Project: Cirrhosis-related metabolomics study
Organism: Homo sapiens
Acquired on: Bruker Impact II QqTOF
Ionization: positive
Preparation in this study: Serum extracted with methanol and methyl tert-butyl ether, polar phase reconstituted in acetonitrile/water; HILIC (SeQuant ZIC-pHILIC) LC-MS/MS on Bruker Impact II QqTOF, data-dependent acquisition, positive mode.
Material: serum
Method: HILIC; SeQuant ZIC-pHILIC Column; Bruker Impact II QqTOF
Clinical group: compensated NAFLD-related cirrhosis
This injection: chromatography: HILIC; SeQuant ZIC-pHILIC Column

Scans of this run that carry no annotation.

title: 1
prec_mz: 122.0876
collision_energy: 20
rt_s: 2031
peakList:
  122.1011: 1000

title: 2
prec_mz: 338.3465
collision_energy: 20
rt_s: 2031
peakList:
  338.3460: 1000
  90.0593: 725

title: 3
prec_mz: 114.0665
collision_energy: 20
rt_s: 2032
peakList:
  70.0686: 1000

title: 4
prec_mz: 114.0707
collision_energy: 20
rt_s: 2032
peakList:
  114.0713: 1000
  70.0690: 772

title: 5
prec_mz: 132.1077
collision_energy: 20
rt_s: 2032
peakList:
  86.1004: 1000
  89.0749: 269

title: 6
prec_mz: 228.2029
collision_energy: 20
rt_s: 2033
peakList:
  95.0894: 1000
  67.0584: 654
  109.1054: 647
  83.0889: 621

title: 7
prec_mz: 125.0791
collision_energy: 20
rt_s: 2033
peakList:
  125.0761: 1000

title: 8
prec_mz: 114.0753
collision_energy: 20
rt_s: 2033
peakList:
  70.0691: 1000

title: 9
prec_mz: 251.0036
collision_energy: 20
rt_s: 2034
peakList:
  223.9832: 1000
  241.9938: 965
  196.9715: 761

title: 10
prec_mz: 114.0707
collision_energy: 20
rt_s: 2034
peakList:
  114.0705: 1000
  70.0684: 617

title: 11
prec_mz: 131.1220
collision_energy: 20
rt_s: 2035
peakList:
  86.1006: 1000
  131.1235: 248

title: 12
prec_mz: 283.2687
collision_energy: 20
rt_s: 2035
peakList:
  73.0318: 1000
  265.0092: 833

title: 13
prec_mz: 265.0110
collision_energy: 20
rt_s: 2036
peakList:
  250.9948: 1000
  223.9829: 615
  241.9939: 520
  251.9886: 406
  196.9712: 173

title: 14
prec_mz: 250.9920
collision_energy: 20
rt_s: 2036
peakList:
  223.9825: 1000
  196.9716: 682
  241.9942: 614
  250.9924: 528

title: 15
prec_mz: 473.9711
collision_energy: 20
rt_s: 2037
peakList:
  473.9653: 1000
  114.0716: 639
  464.9621: 629

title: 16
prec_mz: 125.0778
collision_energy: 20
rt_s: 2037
peakList:
  125.0757: 1000
  84.0476: 635

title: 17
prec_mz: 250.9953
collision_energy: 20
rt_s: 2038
peakList:
  223.9832: 1000
  241.9940: 896
  250.9940: 541
  196.9711: 529

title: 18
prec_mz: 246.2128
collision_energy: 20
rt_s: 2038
peakList:
  246.2113: 1000

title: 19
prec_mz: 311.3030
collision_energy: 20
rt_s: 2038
peakList:
  91.0585: 1000

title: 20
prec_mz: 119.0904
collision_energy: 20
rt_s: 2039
peakList:
  72.0842: 1000

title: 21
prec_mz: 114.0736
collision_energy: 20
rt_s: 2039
peakList:
  114.0705: 1000
  70.0685: 800

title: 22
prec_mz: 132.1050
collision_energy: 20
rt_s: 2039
peakList:
  86.1008: 1000

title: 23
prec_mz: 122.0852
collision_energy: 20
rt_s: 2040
peakList:
  122.1012: 1000

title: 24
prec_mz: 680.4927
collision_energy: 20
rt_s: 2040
peakList:
  663.4655: 1000
  664.4708: 492
  607.3987: 187
  665.4677: 155
  608.4103: 119

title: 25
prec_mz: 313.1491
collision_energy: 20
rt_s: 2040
peakList:
  91.0582: 1000
  149.0272: 327
  311.2090: 247
  279.2399: 198

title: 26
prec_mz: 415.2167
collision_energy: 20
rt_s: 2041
peakList:
  119.0905: 1000
  135.0870: 196

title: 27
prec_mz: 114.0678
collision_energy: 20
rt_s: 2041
peakList:
  70.0685: 1000
  114.0702: 907

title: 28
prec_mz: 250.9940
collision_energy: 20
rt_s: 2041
peakList:
  223.9834: 1000
  241.9948: 911
  250.9953: 570
  196.9719: 505

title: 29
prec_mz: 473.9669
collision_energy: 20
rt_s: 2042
peakList:
  473.9677: 1000

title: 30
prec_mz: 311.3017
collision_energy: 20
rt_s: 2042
peakList:
  91.0587: 1000
  149.0286: 394
  279.2425: 320

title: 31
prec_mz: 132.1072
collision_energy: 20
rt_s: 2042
peakList:
  86.1005: 1000

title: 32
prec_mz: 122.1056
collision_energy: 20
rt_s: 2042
peakList:
  122.1016: 1000

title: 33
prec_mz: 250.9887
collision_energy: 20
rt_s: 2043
peakList:
  223.9815: 1000
  241.9921: 617
  196.9725: 473

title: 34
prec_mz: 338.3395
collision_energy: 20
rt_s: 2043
peakList:
  90.0591: 1000

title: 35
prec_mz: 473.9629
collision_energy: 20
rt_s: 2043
peakList:
  473.9682: 1000
  464.9660: 995

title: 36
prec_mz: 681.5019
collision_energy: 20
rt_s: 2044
peakList:
  663.4675: 1000
  664.4692: 492
  665.4720: 203
  607.4061: 201
  608.4058: 95

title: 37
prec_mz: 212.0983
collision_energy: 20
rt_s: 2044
peakList:
  212.1022: 1000

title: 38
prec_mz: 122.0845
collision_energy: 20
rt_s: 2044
peakList:
  122.1017: 1000

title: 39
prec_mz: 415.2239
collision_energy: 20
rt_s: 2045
peakList:
  119.0901: 1000

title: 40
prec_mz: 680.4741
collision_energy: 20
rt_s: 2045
peakList:
  663.4639: 1000
  664.4659: 385
  607.4033: 149
  608.4041: 97
  665.4717: 95

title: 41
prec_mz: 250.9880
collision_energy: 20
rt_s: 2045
peakList:
  223.9824: 1000
  241.9948: 863
  196.9718: 517

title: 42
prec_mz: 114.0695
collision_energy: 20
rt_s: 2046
peakList:
  70.0686: 1000
  114.0700: 864

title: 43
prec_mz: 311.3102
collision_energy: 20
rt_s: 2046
peakList:
  91.0583: 1000
  149.0286: 303
  297.2861: 222

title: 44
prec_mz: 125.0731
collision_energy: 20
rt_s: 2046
peakList:
  125.0766: 1000
  84.0482: 640

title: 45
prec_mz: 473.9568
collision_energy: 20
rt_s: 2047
peakList:
  473.9665: 1000

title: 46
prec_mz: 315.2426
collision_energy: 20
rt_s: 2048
peakList:
  91.0583: 1000
  315.2392: 426
  149.0300: 352
  297.2882: 267

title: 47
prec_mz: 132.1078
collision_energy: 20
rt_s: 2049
peakList:
  86.1005: 1000
  89.0742: 251

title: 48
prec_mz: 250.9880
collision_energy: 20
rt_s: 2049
peakList:
  223.9833: 1000
  241.9942: 749
  196.9730: 619

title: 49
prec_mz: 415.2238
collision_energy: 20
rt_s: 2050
peakList:
  119.0909: 1000

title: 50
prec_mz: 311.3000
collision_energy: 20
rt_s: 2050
peakList:
  91.0584: 1000
  149.0290: 281

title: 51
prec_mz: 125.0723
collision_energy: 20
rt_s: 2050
peakList:
  125.0764: 1000

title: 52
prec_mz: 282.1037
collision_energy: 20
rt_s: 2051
peakList:
  282.1070: 1000
  73.0322: 433
  115.0438: 429

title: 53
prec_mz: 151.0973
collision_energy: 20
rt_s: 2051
peakList:
  95.0642: 1000

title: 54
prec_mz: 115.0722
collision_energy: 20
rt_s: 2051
peakList:
  72.0844: 1000
  70.0687: 843

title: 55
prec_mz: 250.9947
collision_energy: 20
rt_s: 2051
peakList:
  241.9925: 1000
  223.9843: 972
  250.9951: 599
  196.9722: 543

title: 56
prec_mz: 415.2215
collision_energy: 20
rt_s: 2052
peakList:
  119.0908: 1000

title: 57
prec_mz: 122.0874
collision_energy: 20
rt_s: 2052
peakList:
  122.1007: 1000

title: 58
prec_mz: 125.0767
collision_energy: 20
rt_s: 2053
peakList:
  125.0762: 1000
  84.0479: 595

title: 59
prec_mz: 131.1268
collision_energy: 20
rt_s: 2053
peakList:
  86.1005: 1000
  89.0747: 253

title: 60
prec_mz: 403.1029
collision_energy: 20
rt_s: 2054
peakList:
  403.1003: 1000

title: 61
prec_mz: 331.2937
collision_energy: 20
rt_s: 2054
peakList:
  91.0585: 1000
  149.0287: 538

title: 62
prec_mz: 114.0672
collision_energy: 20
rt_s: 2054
peakList:
  114.0703: 1000
  70.0693: 504

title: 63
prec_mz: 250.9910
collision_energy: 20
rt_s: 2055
peakList:
  241.9942: 1000
  223.9829: 894
  196.9720: 623

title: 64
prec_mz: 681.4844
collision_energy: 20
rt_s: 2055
peakList:
  663.4672: 1000
  664.4693: 476
  607.4081: 230
  665.4692: 135
  608.4045: 89

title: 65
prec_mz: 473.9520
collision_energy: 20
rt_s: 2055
peakList:
  464.9699: 1000

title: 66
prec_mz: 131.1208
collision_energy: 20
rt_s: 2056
peakList:
  86.1006: 1000

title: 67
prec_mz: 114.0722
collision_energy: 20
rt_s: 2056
peakList:
  70.0688: 1000
  114.0710: 749

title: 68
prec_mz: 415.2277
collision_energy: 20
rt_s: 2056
peakList:
  119.0903: 1000

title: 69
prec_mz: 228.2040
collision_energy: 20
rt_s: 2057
peakList:
  95.0902: 1000
  109.1059: 832
  81.0734: 739
  69.0736: 725
  83.0900: 538

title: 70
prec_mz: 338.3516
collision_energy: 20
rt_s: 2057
peakList:
  338.3483: 1000
  90.0587: 943

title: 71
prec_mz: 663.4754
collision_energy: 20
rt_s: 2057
peakList:
  663.4752: 1000

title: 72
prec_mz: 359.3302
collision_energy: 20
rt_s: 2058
peakList:
  163.0798: 1000

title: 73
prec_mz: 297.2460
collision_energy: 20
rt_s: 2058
peakList:
  95.0908: 1000
  87.0490: 747

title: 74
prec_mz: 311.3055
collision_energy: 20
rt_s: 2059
peakList:
  91.0587: 1000
  149.0279: 262

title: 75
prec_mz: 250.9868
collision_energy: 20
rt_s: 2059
peakList:
  241.9940: 1000
  223.9829: 967
  196.9713: 720

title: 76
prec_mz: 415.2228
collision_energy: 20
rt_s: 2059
peakList:
  119.0903: 1000

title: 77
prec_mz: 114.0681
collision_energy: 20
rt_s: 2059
peakList:
  114.0715: 1000
  70.0689: 727

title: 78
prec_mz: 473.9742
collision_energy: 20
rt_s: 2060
peakList:
  464.9640: 1000
  473.9680: 895

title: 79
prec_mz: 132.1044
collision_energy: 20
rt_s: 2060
peakList:
  86.1006: 1000
  89.0742: 221

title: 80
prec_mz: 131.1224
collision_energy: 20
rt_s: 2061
peakList:
  86.1006: 1000
  131.1226: 232
  89.0754: 230

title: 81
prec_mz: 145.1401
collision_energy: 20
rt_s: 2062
peakList:
  121.9722: 1000

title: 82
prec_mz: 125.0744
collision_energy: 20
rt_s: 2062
peakList:
  84.0485: 1000
  125.0757: 994

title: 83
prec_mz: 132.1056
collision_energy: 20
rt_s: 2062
peakList:
  86.1003: 1000

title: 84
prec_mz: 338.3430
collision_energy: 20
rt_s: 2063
peakList:
  90.0584: 1000

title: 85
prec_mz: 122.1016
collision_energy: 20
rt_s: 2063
peakList:
  122.1010: 1000

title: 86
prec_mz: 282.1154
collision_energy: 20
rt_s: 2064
peakList:
  73.0320: 1000

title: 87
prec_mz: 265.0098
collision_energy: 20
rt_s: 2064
peakList:
  250.9943: 1000
  241.9935: 657
  223.9827: 631
  251.9891: 201
  98.9882: 146

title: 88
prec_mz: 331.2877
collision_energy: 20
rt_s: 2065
peakList:
  91.0585: 1000
  149.0303: 452

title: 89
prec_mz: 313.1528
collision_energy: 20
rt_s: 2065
peakList:
  91.0583: 1000
  149.0292: 260
  311.2077: 234

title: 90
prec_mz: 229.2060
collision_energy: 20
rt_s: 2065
peakList:
  95.0892: 1000
  81.0748: 531
  109.1057: 499

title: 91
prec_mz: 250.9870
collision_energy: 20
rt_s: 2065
peakList:
  223.9828: 1000
  241.9944: 932
  196.9725: 716
